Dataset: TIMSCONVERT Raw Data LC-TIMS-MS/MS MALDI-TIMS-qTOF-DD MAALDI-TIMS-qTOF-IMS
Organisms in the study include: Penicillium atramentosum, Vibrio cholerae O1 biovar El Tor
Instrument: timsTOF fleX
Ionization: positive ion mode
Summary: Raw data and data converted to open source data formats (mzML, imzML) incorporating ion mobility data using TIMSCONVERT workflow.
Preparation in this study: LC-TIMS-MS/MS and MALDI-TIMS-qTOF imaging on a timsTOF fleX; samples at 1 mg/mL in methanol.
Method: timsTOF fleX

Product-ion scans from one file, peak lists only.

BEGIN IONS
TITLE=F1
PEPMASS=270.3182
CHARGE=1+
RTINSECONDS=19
100.114 151
270.317 356
270.319 999
270.322 306
END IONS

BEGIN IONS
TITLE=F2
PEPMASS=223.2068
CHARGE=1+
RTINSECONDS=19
105.070 153
107.087 208
107.089 168
110.107 173
111.084 102
125.096 180
125.107 328
126.100 183
163.149 97
223.206 229
223.208 999
223.210 679
END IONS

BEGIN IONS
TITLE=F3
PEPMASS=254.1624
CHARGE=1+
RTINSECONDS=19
98.061 243
98.062 346
122.099 98
125.072 103
125.073 299
125.075 109
195.113 245
195.115 662
195.117 131
196.116 78
237.136 80
237.138 66
254.163 999
254.166 328
END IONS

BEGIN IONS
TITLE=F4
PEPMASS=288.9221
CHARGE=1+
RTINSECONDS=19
97.007 958
98.012 917
104.994 424
112.022 629
119.012 931
133.078 999
159.057 862
166.902 917
183.093 151
189.146 643
217.077 205
231.120 438
271.081 301
END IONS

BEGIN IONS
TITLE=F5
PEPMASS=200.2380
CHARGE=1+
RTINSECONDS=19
116.144 113
116.147 157
200.239 999
END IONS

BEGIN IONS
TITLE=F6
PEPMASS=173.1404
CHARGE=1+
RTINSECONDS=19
101.041 363
103.054 427
103.055 306
103.057 283
128.051 999
128.053 322
129.049 324
129.062 837
130.065 425
145.077 515
146.059 252
146.061 317
155.061 275
155.063 257
END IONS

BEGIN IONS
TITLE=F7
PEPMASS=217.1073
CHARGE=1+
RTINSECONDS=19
111.046 25
114.035 15
140.968 52
146.019 62
155.073 39
170.982 43
174.070 46
187.055 72
217.105 356
217.107 999
217.109 852
END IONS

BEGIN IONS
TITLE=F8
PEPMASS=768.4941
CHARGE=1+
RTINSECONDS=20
117.057 475
133.087 986
133.089 575
270.145 437
328.223 425
423.084 262
523.222 393
751.461 262
751.491 262
752.488 306
766.472 518
768.494 693
768.499 368
768.503 999
END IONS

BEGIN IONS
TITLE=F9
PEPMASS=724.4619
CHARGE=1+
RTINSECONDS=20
99.044 134
104.081 147
133.087 318
133.089 277
133.091 147
134.090 142
145.071 171
147.048 147
177.115 120
425.275 138
497.277 116
722.450 171
724.464 388
724.469 999
END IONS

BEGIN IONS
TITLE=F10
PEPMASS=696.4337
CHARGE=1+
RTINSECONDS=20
133.089 458
134.092 185
159.087 132
169.080 112
441.048 121
601.182 112
618.379 132
658.312 121
677.428 103
678.445 306
694.455 999
694.476 380
696.430 235
696.443 252
END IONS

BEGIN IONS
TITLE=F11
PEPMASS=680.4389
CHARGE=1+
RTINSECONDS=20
101.060 109
103.076 123
114.059 123
133.087 319
212.139 110
265.171 87
613.375 101
646.414 99
663.419 194
678.358 114
680.434 603
680.438 202
680.442 999
680.447 617
END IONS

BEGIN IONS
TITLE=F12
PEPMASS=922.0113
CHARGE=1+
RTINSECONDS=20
841.669 14
843.729 59
904.761 65
922.012 999
922.016 359
END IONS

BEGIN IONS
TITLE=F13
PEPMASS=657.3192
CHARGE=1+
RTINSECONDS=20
102.069 401
126.022 207
134.090 340
144.079 318
295.698 334
394.254 328
648.903 207
655.384 385
655.392 379
655.424 353
657.315 210
657.319 216
657.323 805
657.327 999
END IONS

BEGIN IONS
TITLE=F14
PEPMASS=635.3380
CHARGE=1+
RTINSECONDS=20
101.060 255
133.087 292
293.225 255
314.171 333
314.174 825
314.177 271
314.182 240
427.255 233
427.258 439
488.290 339
617.338 370
635.336 395
635.340 999
635.344 417
END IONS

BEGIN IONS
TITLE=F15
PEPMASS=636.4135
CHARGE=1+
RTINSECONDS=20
101.061 183
113.063 163
115.040 190
126.058 163
131.073 190
133.089 244
147.050 190
147.107 167
211.148 265
314.168 282
314.177 396
617.334 184
636.416 263
636.420 999
END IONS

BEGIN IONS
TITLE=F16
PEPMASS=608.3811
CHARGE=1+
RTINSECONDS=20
101.060 89
104.043 99
131.073 88
133.089 136
177.117 138
300.194 146
339.717 124
367.232 92
474.301 94
589.384 322
590.390 133
591.362 310
606.405 999
608.383 276
END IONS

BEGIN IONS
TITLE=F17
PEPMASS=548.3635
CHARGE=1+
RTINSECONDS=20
103.047 400
133.087 699
134.090 363
177.115 466
367.247 403
531.332 525
531.339 392
531.343 825
532.342 340
532.345 537
548.357 666
548.361 969
548.365 437
548.368 999
END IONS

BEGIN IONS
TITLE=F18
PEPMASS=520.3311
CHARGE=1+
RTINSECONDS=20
105.043 288
133.089 531
158.936 255
263.139 509
264.145 257
501.324 255
502.332 850
502.343 407
503.303 944
503.314 999
504.307 390
504.318 457
518.350 340
520.331 656
END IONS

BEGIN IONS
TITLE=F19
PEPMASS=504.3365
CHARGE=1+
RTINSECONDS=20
133.087 399
133.089 999
147.102 425
279.186 257
323.215 340
367.235 267
487.309 488
487.312 587
487.316 623
487.319 293
488.314 313
504.336 346
504.339 514
504.343 650
END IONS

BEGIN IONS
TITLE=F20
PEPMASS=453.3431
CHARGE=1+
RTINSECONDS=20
96.082 349
96.083 270
97.065 194
113.109 306
113.112 158
114.091 614
114.092 367
114.094 836
130.067 181
173.075 209
209.169 201
453.338 278
453.345 999
453.348 449
END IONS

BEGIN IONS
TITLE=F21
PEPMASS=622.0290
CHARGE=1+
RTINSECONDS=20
123.014 16
147.954 32
186.966 21
203.990 13
224.984 14
257.140 24
380.782 13
572.776 26
585.764 14
622.027 721
622.031 999
622.035 139
END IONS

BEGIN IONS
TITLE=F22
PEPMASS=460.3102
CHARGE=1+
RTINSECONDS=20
103.078 348
133.087 770
176.126 224
187.096 237
191.132 337
222.144 390
341.218 409
377.244 285
425.284 219
443.284 817
443.291 999
444.289 261
444.296 427
460.309 306
END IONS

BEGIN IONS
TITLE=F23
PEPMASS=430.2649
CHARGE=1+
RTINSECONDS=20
133.087 889
133.091 364
177.111 256
191.129 555
293.195 248
413.238 546
413.267 467
413.273 985
413.277 763
413.280 854
414.280 274
415.255 999
415.258 337
415.261 624
END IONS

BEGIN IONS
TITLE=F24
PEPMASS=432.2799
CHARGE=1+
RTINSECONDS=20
133.082 123
133.089 132
211.008 131
216.893 144
280.184 112
347.900 119
390.792 107
403.168 113
415.255 201
415.258 999
415.261 221
416.257 116
416.260 150
417.254 171
END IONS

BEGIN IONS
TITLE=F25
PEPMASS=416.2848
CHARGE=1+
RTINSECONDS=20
101.061 275
103.041 267
133.087 287
133.089 999
147.103 526
177.113 168
191.129 168
191.132 185
253.169 249
279.180 211
399.231 177
399.256 772
399.259 191
399.262 209
END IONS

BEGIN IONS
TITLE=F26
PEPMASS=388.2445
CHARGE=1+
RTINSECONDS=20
133.087 720
135.105 428
137.100 310
177.115 999
190.082 318
203.089 360
269.110 314
326.999 303
359.152 314
371.219 353
371.228 849
371.231 867
372.218 328
372.233 549
END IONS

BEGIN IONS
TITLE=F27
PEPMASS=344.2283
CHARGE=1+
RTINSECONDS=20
95.013 390
118.021 315
130.935 381
133.085 373
133.087 871
177.115 730
185.080 390
195.122 290
197.089 323
260.998 340
274.974 299
327.193 290
327.205 999
327.208 299
END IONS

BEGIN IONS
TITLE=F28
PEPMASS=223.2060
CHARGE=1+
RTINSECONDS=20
109.063 525
109.101 520
109.105 352
111.083 421
125.094 387
125.098 999
125.100 612
149.136 779
153.130 341
153.132 318
153.158 491
180.184 329
223.206 722
223.208 739
END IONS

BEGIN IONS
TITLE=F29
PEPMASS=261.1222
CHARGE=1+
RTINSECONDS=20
95.048 126
96.045 125
96.046 126
105.048 143
107.049 358
107.051 999
107.053 529
136.077 186
136.079 477
202.090 138
205.127 120
261.121 202
261.123 201
261.126 280
END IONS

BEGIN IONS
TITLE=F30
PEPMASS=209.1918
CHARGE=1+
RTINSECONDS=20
95.054 127
95.087 198
97.066 134
109.067 217
111.081 225
111.083 409
112.084 111
121.102 186
125.096 119
135.122 194
153.130 131
209.189 257
209.192 999
209.194 440
END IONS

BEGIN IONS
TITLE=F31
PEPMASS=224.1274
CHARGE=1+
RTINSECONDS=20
95.050 117
102.049 95
119.050 123
120.058 119
121.064 114
121.066 123
121.101 113
121.104 98
122.069 105
165.056 143
165.062 201
177.165 105
224.127 282
224.130 999
END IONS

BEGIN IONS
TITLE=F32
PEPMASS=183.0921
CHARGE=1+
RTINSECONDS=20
114.049 36
115.055 854
116.052 47
116.064 30
128.065 57
140.052 72
140.056 39
141.058 39
142.066 32
145.065 39
154.067 32
168.070 61
181.078 48
183.095 999
END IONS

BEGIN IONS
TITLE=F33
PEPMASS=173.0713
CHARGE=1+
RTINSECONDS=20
95.048 98
101.041 82
102.034 61
102.049 177
103.055 172
117.060 78
128.047 101
128.051 162
129.060 157
130.065 171
130.069 150
146.061 121
155.063 105
173.073 999
END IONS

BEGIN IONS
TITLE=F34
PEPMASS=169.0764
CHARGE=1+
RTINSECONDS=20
113.040 48
114.047 121
115.051 200
115.053 242
115.055 791
115.057 999
116.049 137
140.052 145
141.062 139
167.066 95
169.075 305
169.078 759
169.080 876
END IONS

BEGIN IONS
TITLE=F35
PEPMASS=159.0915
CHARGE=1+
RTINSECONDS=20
103.055 395
106.067 102
115.053 314
115.055 601
115.057 999
117.059 164
130.065 231
130.067 404
142.068 175
143.076 116
159.089 209
159.091 205
159.093 623
159.095 263
END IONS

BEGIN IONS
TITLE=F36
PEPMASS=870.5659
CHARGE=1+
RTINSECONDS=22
117.055 228
127.080 239
129.092 218
131.073 273
133.087 294
133.089 999
191.134 256
493.317 294
853.516 256
870.553 242
870.558 453
870.562 754
870.567 646
870.572 318
END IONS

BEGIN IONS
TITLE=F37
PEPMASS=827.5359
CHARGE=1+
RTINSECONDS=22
103.076 124
107.072 80
117.055 161
129.094 185
133.087 999
134.092 143
147.098 167
222.842 24
527.358 130
809.519 22
810.509 30
825.446 67
827.531 328
827.540 302
END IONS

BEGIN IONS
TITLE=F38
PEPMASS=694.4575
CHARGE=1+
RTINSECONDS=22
103.039 162
120.073 270
133.087 265
133.091 194
177.113 132
189.116 121
219.123 130
503.307 123
601.384 123
694.451 328
694.455 384
694.459 410
694.463 608
694.467 999
END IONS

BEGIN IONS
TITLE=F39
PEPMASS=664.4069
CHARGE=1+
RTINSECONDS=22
103.039 999
103.076 688
113.060 443
124.084 469
131.073 775
161.084 398
230.160 408
279.183 454
647.418 693
649.426 423
662.410 443
664.408 520
664.412 617
664.416 718
END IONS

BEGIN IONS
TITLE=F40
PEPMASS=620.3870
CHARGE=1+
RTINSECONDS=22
103.041 526
103.076 296
103.078 355
133.087 654
133.089 874
323.207 276
360.192 309
360.195 266
503.201 434
506.200 350
603.273 414
603.393 506
620.385 999
620.389 846
END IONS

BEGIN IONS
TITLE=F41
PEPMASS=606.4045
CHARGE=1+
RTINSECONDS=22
103.076 115
133.085 106
133.089 76
177.111 71
425.271 81
571.366 85
572.375 85
589.380 377
589.384 271
591.366 129
606.397 154
606.405 999
606.409 251
606.413 383
END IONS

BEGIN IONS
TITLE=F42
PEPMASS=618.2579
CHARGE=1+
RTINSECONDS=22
133.085 264
133.089 364
217.135 496
287.184 311
360.192 311
360.195 999
360.198 459
503.201 883
504.204 299
529.334 314
573.858 283
580.872 349
618.257 292
618.261 676
END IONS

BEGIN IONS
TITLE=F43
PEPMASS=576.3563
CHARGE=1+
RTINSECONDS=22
103.041 724
103.063 303
103.079 310
133.085 282
133.087 348
133.089 647
559.339 263
559.365 999
559.369 441
559.373 702
559.376 958
559.380 291
560.375 301
576.356 475
END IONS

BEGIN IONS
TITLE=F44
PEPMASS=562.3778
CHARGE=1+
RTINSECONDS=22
103.076 226
133.087 152
133.089 271
133.091 176
191.132 215
265.171 139
356.823 129
527.344 116
545.345 129
545.353 392
545.356 256
545.360 222
562.378 999
562.382 448
END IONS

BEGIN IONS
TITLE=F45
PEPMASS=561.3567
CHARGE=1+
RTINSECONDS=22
101.060 291
117.091 380
124.084 284
133.087 999
133.089 463
177.113 406
177.115 409
228.148 494
302.704 424
544.324 336
552.859 359
552.862 333
552.866 531
553.360 549
END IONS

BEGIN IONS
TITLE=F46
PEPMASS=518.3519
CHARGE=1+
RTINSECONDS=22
107.071 196
133.087 249
133.089 304
133.091 473
133.092 200
219.123 179
341.180 222
425.281 190
501.334 483
501.338 212
502.332 495
503.310 261
518.354 797
518.357 999
END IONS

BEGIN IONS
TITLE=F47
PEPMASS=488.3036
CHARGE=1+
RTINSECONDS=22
101.061 478
102.063 334
103.039 747
205.107 660
249.125 404
249.175 352
309.186 339
369.249 356
471.281 339
471.315 925
471.319 617
471.326 604
472.321 999
488.307 830
END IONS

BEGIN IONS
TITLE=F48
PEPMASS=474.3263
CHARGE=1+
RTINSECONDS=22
103.078 321
133.087 577
133.089 293
143.106 247
381.251 330
457.300 321
457.304 546
457.307 999
458.311 280
459.279 295
459.289 225
474.325 245
474.329 470
474.332 979
END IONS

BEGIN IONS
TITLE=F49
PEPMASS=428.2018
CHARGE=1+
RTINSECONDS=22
104.107 215
104.109 328
104.110 354
125.001 400
133.085 173
133.087 245
147.103 378
176.915 199
184.074 267
184.076 749
184.082 200
191.132 221
428.203 937
428.206 999
END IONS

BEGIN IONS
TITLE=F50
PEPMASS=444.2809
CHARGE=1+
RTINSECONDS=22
103.038 330
132.110 315
187.111 296
191.127 657
219.161 330
267.185 300
293.204 323
351.209 369
427.258 330
427.291 469
427.297 999
428.294 330
429.233 415
429.306 427
END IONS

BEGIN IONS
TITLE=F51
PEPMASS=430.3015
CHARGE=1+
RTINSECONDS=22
103.076 290
133.087 470
133.089 999
177.113 378
177.115 731
184.074 653
235.159 300
253.167 452
337.231 328
413.277 752
413.280 410
413.283 350
414.283 381
415.255 752
END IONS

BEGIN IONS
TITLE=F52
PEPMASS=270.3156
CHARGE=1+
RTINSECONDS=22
100.114 91
270.314 143
270.317 611
270.319 999
END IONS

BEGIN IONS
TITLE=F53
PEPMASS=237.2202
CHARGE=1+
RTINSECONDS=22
97.065 366
107.085 125
111.083 633
121.101 125
125.100 125
149.136 149
221.114 98
237.223 999
END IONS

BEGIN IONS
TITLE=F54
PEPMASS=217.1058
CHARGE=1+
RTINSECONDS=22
99.046 170
111.044 80
112.051 101
119.994 77
155.069 71
155.071 48
155.073 136
155.076 94
156.076 173
156.078 191
175.116 126
198.042 68
217.107 999
217.109 177
END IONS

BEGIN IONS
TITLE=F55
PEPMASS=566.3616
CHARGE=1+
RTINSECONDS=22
102.069 999
103.075 629
133.087 624
266.165 385
295.864 644
296.193 524
301.690 544
309.708 559
328.209 559
344.226 564
348.891 465
359.239 669
471.288 435
555.351 445
END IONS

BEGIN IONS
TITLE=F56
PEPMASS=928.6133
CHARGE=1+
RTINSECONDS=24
103.041 346
103.076 334
133.083 299
133.087 999
135.065 350
148.109 362
161.080 330
217.137 338
926.504 440
926.513 362
926.523 401
928.602 551
928.612 606
928.621 381
END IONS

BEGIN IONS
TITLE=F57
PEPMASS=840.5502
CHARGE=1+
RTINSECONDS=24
103.073 212
103.079 132
133.087 507
133.091 256
147.105 299
177.108 191
177.111 149
177.117 157
385.248 126
821.446 168
840.547 159
840.551 999
840.556 995
840.560 151
END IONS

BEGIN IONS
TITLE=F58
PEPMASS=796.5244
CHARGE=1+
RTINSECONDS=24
103.073 146
103.076 234
115.077 103
133.085 167
133.089 199
133.091 125
147.103 120
164.101 163
175.099 256
779.499 110
796.519 227
796.524 549
796.528 999
796.533 377
END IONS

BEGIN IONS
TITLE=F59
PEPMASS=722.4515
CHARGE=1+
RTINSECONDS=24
101.063 294
103.038 308
103.039 859
131.071 336
132.112 280
133.092 280
133.094 308
205.107 304
263.150 420
417.280 415
439.221 374
722.450 901
722.454 490
722.458 999
END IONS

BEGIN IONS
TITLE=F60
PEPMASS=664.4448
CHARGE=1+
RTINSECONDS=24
101.061 118
103.078 138
103.081 117
130.096 115
133.085 130
133.089 221
134.092 160
147.103 306
487.312 117
647.410 122
647.430 235
664.445 485
664.449 994
664.453 999
END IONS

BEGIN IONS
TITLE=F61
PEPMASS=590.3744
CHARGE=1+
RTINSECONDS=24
99.046 229
101.060 171
103.041 409
263.152 285
287.685 175
353.223 193
465.283 182
514.113 328
571.272 168
573.344 168
590.367 258
590.375 357
590.378 999
590.382 593
END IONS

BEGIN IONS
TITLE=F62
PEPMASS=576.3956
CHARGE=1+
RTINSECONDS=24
133.087 181
133.089 161
275.189 159
337.228 254
457.314 139
483.326 157
484.320 141
559.365 328
559.369 226
559.380 181
561.382 193
576.394 264
576.397 550
576.401 999
END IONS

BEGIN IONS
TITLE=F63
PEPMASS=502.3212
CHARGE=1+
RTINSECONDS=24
103.076 297
279.180 297
279.183 351
313.214 305
323.209 414
393.195 364
409.248 343
423.055 372
466.040 355
485.288 360
485.295 376
487.319 347
502.322 999
502.325 706
END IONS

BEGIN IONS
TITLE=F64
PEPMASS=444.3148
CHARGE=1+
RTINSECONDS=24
103.039 999
104.078 353
105.056 509
118.063 436
133.094 416
147.103 935
191.132 426
293.163 367
302.146 529
324.805 382
427.294 818
427.297 372
427.301 446
428.291 500
END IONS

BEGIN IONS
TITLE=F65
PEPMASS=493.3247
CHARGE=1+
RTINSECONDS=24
115.050 361
133.087 999
133.089 863
178.117 375
206.133 835
221.140 436
237.165 370
331.722 427
339.769 408
396.256 431
412.862 408
415.886 389
449.055 413
472.307 380
END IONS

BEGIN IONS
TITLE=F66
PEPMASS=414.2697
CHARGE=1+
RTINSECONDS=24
99.081 350
101.063 504
125.066 233
133.085 308
133.091 249
161.082 236
215.128 269
233.140 279
237.131 246
256.089 291
312.141 226
385.276 291
397.244 999
397.247 747
END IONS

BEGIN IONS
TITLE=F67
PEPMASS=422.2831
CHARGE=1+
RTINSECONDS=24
101.063 317
133.089 593
134.925 366
168.111 394
177.113 934
198.142 345
199.126 999
220.152 309
257.165 390
259.179 463
322.866 516
342.867 313
344.874 349
344.877 361
END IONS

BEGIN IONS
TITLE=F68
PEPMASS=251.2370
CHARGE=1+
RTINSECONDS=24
95.053 150
95.088 254
97.066 157
97.102 126
105.070 110
107.087 478
108.092 171
112.084 132
121.102 96
126.106 161
182.164 102
211.059 145
251.237 999
251.239 541
END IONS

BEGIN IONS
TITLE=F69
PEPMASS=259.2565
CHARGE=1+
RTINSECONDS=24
103.068 55
105.083 31
107.093 29
117.089 38
119.062 89
131.096 54
145.119 54
147.132 66
259.255 397
259.257 999
259.260 667
END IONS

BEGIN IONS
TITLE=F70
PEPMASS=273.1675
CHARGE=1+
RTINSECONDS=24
98.978 68
101.012 58
105.072 74
109.067 64
152.041 47
158.928 60
186.923 97
188.925 50
213.081 122
214.998 74
273.164 196
273.169 999
END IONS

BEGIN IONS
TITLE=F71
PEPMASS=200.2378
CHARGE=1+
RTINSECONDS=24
116.144 83
116.147 72
142.942 124
200.239 476
200.241 999
END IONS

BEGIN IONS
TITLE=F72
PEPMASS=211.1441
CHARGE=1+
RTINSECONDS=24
98.061 108
114.919 111
115.055 94
119.062 212
138.129 108
154.069 127
155.155 134
181.076 153
183.153 113
183.161 110
195.122 130
211.144 334
211.146 999
211.148 755
END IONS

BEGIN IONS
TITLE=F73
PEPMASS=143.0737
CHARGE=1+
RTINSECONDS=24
98.017 78
104.052 70
115.055 359
115.057 999
115.058 185
116.057 107
116.059 77
126.049 122
128.051 58
131.049 63
140.052 59
143.074 500
143.076 499
143.078 216
END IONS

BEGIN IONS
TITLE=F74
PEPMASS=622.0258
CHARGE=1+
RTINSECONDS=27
105.984 58
107.970 26
127.990 50
437.183 41
483.813 33
499.750 33
520.605 28
538.782 44
574.790 72
603.711 8
605.806 18
622.027 297
622.031 999
622.035 752
END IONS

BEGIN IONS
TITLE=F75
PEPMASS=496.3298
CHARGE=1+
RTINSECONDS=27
133.087 545
133.089 999
147.102 338
177.113 665
178.117 515
191.127 331
199.126 355
219.126 341
221.142 801
250.151 320
288.699 331
356.214 331
486.821 317
487.319 467
END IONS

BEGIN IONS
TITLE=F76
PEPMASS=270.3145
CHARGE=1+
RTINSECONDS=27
110.107 28
186.226 107
270.311 336
270.317 999
END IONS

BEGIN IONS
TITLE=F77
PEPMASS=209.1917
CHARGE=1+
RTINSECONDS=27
97.066 248
107.084 195
111.081 75
111.086 146
112.084 168
209.189 373
209.192 135
209.194 999
END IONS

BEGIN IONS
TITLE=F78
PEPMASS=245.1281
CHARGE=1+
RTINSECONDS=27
98.061 268
103.055 829
120.082 999
120.084 335
121.085 359
153.066 206
153.068 304
154.076 649
154.078 321
167.078 216
217.135 405
228.162 237
245.128 208
245.130 496
END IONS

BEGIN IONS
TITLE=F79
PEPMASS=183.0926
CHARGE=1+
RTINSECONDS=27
114.047 96
114.049 129
115.053 348
115.055 999
115.057 673
115.060 319
116.057 109
117.060 82
139.057 84
154.067 80
168.068 82
183.091 257
183.093 645
183.095 774
END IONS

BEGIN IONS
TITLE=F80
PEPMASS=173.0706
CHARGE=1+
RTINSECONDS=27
95.051 428
101.041 873
102.049 943
103.042 501
117.060 866
128.051 999
128.055 589
129.045 403
129.060 855
130.067 463
132.046 368
145.079 407
146.063 838
146.086 361
END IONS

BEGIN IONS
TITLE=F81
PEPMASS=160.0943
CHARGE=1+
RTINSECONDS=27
103.055 227
114.035 222
115.055 999
115.057 385
115.058 152
116.064 163
130.065 182
130.067 351
131.067 193
142.068 212
143.064 154
143.072 203
143.076 272
158.086 186
END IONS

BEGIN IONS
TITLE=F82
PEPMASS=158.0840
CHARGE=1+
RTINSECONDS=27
103.057 962
106.066 428
113.040 395
114.049 437
115.057 999
116.064 446
117.059 459
118.070 368
130.065 474
130.069 677
131.064 245
132.068 260
141.060 276
142.068 907
END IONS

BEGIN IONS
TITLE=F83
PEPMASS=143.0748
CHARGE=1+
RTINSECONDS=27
102.049 136
115.055 999
116.052 79
116.066 74
126.047 67
128.064 79
143.076 511
END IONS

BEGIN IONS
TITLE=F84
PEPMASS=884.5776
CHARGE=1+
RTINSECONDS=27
103.076 452
117.089 410
133.087 720
133.092 289
221.137 242
221.142 400
638.339 242
673.322 116
702.147 158
879.936 105
884.574 342
884.578 852
884.583 999
884.588 405
END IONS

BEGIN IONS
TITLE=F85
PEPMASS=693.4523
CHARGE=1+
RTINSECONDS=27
101.066 280
103.079 178
131.069 231
265.068 231
385.245 240
480.090 231
530.837 364
572.062 284
605.137 209
609.901 506
693.443 577
693.448 413
693.452 999
693.456 275
END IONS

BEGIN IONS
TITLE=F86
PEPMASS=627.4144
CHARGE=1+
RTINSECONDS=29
102.068 362
102.069 385
120.059 323
133.087 424
175.127 429
177.113 451
221.142 310
456.790 340
521.002 393
584.698 420
619.397 314
627.411 318
627.415 999
627.419 318
END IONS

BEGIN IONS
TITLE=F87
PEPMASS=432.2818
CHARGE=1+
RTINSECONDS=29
132.108 428
137.061 285
177.113 305
177.117 301
192.133 313
198.044 254
263.137 293
332.895 262
352.092 293
372.011 270
415.255 999
416.254 281
416.260 317
432.280 519
END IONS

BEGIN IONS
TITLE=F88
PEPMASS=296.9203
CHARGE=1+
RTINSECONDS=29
98.980 483
112.926 536
118.097 483
174.982 727
191.005 648
197.016 516
213.901 496
220.921 576
228.936 490
236.926 503
237.004 576
257.071 490
280.158 523
281.053 999
END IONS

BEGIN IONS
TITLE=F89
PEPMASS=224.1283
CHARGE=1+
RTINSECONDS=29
95.051 290
103.055 207
121.068 338
129.062 279
133.076 295
140.052 231
141.064 231
165.058 565
168.074 251
181.086 203
182.085 215
224.127 207
224.130 613
224.132 999
END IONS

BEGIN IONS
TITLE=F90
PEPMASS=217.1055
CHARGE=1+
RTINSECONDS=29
111.044 172
111.046 285
114.948 170
120.958 181
127.077 214
134.006 211
142.957 244
156.965 189
156.977 170
158.932 181
169.975 216
217.105 222
217.107 296
217.109 999
END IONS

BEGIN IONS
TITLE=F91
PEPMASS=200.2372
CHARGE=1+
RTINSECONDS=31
116.144 41
116.146 97
200.236 343
200.239 427
200.241 999
END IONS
